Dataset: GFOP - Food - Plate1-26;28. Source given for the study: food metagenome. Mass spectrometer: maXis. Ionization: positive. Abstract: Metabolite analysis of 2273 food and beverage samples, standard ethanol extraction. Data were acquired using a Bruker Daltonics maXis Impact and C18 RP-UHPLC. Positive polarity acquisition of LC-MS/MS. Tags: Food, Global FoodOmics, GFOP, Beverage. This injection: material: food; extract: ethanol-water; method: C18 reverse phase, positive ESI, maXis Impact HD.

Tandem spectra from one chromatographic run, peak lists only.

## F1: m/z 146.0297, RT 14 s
mz,intensity
144.102,999
85.083,54
84.080,181
84.044,81

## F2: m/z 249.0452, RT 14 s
mz,intensity
221.051,47
216.123,199
198.110,139
173.031,149
161.030,76
160.097,790
154.085,49
149.028,50
147.015,75
143.016,49
137.028,56
131.019,60
129.003,86
119.019,83
114.090,52
105.113,50
104.107,999
72.079,55

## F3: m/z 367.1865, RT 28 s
mz,intensity
367.184,88
365.105,252
322.129,261
230.139,46
203.052,555
185.042,142
161.079,116
160.076,999
144.101,63

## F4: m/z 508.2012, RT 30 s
mz,intensity
167.089,114
166.086,999
149.059,59
121.084,79
120.080,871

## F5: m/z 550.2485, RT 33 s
mz,intensity
220.117,73
167.090,89
166.086,999
149.059,126
131.049,43
121.083,88
120.081,915

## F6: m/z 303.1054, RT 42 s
mz,intensity
303.104,132
203.050,48
185.041,59
141.052,79
140.043,101
139.038,999
121.028,283
105.045,54
95.049,198
85.030,44

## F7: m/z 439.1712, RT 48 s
mz,intensity
439.171,95
202.087,132
191.117,100
161.078,102
160.077,999
148.076,354
127.040,53
85.028,41

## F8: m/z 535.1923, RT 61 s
mz,intensity
205.097,254
189.074,121
188.071,999
146.060,115

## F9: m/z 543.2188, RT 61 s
mz,intensity
379.186,50
353.085,58
205.098,311
189.074,157
188.070,999
159.091,48
146.060,113

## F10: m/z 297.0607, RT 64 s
mz,intensity
137.063,88
136.061,999
134.069,76
133.066,586
105.071,113
105.034,682
95.049,54

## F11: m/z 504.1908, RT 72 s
mz,intensity
309.094,51
308.095,50
221.117,161
204.108,128
203.107,999
203.073,51
179.049,72
177.054,105
175.110,96
166.058,193
165.055,926
161.094,215
149.058,165
147.044,83
133.101,75

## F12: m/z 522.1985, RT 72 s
mz,intensity
309.098,88
221.117,146
204.110,123
203.107,999
177.056,125
175.112,75
166.060,127
165.055,747
161.094,78
149.058,119
